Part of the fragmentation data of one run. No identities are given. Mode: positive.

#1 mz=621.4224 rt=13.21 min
303.3380 / 5
185.1590 / 12
183.1621 / 48
147.1857 / 12
74.0970 / 100

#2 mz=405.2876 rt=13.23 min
303.3249 / 11
216.9867 / 47
175.2195 / 6
114.0067 / 6
83.9398 / 6
74.0969 / 100
57.0707 / 5

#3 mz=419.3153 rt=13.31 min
278.1162 / 4
201.1712 / 4
199.9107 / 4
149.0234 / 100
139.0262 / 3
131.0659 / 4
104.9000 / 4
101.0977 / 4
85.1017 / 46
71.0861 / 88
57.0705 / 42

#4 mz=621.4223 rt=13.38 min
222.8710 / 4
185.1597 / 10
183.1622 / 44
147.1855 / 6
74.0970 / 100

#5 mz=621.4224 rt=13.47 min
222.8672 / 4
185.1588 / 13
183.1625 / 59
147.1856 / 9
74.0970 / 100

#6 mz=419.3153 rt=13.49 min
149.0232 / 100
85.1017 / 50
71.0861 / 91
57.0706 / 38

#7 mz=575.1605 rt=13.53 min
303.3264 / 13
241.0172 / 5
216.9745 / 9
216.9489 / 36
74.0970 / 100
57.0707 / 5

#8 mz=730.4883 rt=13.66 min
643.7571 / 3
546.0583 / 3
294.2252 / 4
292.2287 / 5
222.8511 / 4
185.1593 / 16
183.1622 / 94
147.1857 / 14
74.0970 / 100

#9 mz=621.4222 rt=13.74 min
224.2811 / 6
185.1589 / 12
183.1622 / 53
147.1850 / 7
74.0970 / 100

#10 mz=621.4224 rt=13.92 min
185.1589 / 9
183.1623 / 43
147.1853 / 12
74.0970 / 100

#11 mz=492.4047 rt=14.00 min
360.0345 / 5
303.3214 / 8
217.7984 / 27
112.0689 / 5
74.0970 / 100
57.0706 / 11

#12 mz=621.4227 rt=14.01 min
303.3358 / 3
216.7775 / 17
185.1595 / 15
183.1624 / 54
147.1854 / 7
74.0970 / 100

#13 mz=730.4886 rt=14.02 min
294.2241 / 4
292.2277 / 6
185.1591 / 17
183.1623 / 82
147.1857 / 14
74.0970 / 100

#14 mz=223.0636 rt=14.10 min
209.0101 / 10
172.0272 / 12
167.0222 / 21
164.9195 / 13
149.0119 / 100
131.0020 / 36
116.0903 / 8
100.9916 / 10
91.0575 / 16
78.9666 / 8
73.0473 / 8
66.0409 / 9
56.9655 / 16

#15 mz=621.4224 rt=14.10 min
303.3415 / 4
185.1593 / 9
183.1623 / 60
147.1857 / 11
74.0970 / 100

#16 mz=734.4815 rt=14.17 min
561.5083 / 6
303.3222 / 14
263.0520 / 5
216.7847 / 17
216.7580 / 26
214.0934 / 5
185.1586 / 34
183.1618 / 41
147.1859 / 15
142.1853 / 5
122.9376 / 5
74.0970 / 100

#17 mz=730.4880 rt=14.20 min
292.2290 / 6
188.9873 / 3
185.1589 / 15
183.1622 / 88
147.1859 / 13
74.0970 / 100

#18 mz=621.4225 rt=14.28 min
303.3203 / 4
216.7801 / 17
185.1594 / 11
183.1622 / 50
147.1858 / 11
74.0970 / 100

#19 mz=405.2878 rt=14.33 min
303.3184 / 12
216.9027 / 35
185.1593 / 7
74.0970 / 100

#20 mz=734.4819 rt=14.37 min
395.1519 / 5
371.8488 / 5
342.7984 / 5
303.3189 / 8
216.9801 / 31
216.9545 / 11
207.0692 / 5
185.1595 / 45
183.1622 / 41
147.1855 / 15
137.9157 / 5
74.0970 / 100

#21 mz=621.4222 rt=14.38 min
303.3328 / 4
216.7901 / 7
216.7633 / 7
185.1593 / 11
183.1621 / 48
147.1852 / 8
74.0970 / 100

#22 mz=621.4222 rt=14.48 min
303.3315 / 5
185.1596 / 12
183.1622 / 60
147.1858 / 10
74.0970 / 100

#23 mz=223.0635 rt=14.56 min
209.0123 / 14
167.0223 / 26
149.0123 / 100
131.0015 / 35
91.0573 / 13
63.9019 / 8
56.9653 / 17

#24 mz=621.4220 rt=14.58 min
185.1595 / 12
183.1622 / 55
147.1854 / 10
74.0970 / 100

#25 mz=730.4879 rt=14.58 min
303.3230 / 6
294.2237 / 3
292.2277 / 4
185.1589 / 18
183.1622 / 93
147.1854 / 10
74.0969 / 100

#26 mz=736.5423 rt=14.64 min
607.3887 / 5
551.3289 / 5
495.2662 / 12
439.2015 / 6
383.1421 / 4
74.0970 / 100
57.0706 / 10

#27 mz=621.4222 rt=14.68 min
185.1593 / 13
183.1621 / 58
147.1854 / 11
74.0969 / 100

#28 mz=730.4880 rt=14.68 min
292.2286 / 6
223.1140 / 5
185.1590 / 16
183.1623 / 90
147.1855 / 13
74.0970 / 100

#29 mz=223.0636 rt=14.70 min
223.0649 / 17
172.0284 / 10
167.0224 / 32
164.9208 / 15
149.0122 / 100
131.0016 / 48
91.0578 / 13
73.0475 / 11
72.9196 / 9
56.9654 / 22

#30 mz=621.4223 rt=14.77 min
303.3339 / 4
185.1592 / 14
183.1622 / 53
147.1853 / 9
74.0970 / 100

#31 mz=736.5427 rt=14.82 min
607.3907 / 4
551.3292 / 5
495.2656 / 10
439.2036 / 7
383.1391 / 4
74.0970 / 100
57.0705 / 13

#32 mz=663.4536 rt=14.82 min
607.3919 / 7
551.3279 / 40
495.2656 / 100
439.2030 / 63
383.1405 / 51
327.0778 / 38
251.0474 / 4
57.0706 / 26
55.0282 / 4

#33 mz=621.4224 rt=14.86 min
303.3272 / 4
218.1967 / 4
218.1718 / 6
185.1588 / 15
183.1622 / 50
147.1855 / 10
74.0970 / 100

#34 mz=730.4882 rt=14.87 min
403.2935 / 4
292.2285 / 4
223.1144 / 4
185.1590 / 20
183.1623 / 95
147.1858 / 12
74.0970 / 100

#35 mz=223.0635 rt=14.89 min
223.0648 / 12
209.0113 / 14
189.9744 / 8
167.0224 / 20
164.9191 / 20
149.0120 / 100
131.0020 / 42
91.0578 / 14
73.0469 / 14
63.8833 / 7
63.0915 / 8
56.9653 / 20

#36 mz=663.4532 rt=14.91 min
607.3887 / 9
551.3281 / 39
495.2656 / 100
495.1823 / 3
439.2029 / 59
383.1406 / 48
327.0777 / 37
251.0462 / 3
216.7711 / 11
57.0705 / 18
55.0282 / 4

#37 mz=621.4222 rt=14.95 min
218.1921 / 7
185.1595 / 16
183.1623 / 49
147.1861 / 10
74.0970 / 100

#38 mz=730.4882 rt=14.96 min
292.2284 / 6
223.1020 / 4
185.1593 / 21
183.1622 / 82
147.1853 / 15
74.0970 / 100

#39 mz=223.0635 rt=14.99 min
167.0229 / 28
164.9194 / 10
149.0123 / 100
131.0017 / 37
112.9917 / 9
91.0578 / 15
66.8882 / 8
62.9638 / 7
56.9656 / 27

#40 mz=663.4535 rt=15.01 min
607.3849 / 6
551.3286 / 40
510.1936 / 4
495.2654 / 100
439.2020 / 61
383.1398 / 47
327.0773 / 34
303.3326 / 9
57.0707 / 25

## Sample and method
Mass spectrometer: Q Exactive HF
Study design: Untargeted metabolomics of methanol extracts from Synechococcus elongatus and Escherichia coli, comparing wild type with a cutA deletion mutant. Extractions used 20% and 80% methanol, with medium controls, blanks and a pooled QC.
Preparation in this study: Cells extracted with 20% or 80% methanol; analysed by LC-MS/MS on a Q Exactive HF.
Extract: 20% methanol
Medium: LB
Run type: medium control
Title: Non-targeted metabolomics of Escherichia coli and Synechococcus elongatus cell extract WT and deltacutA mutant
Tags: CutA, PII-like
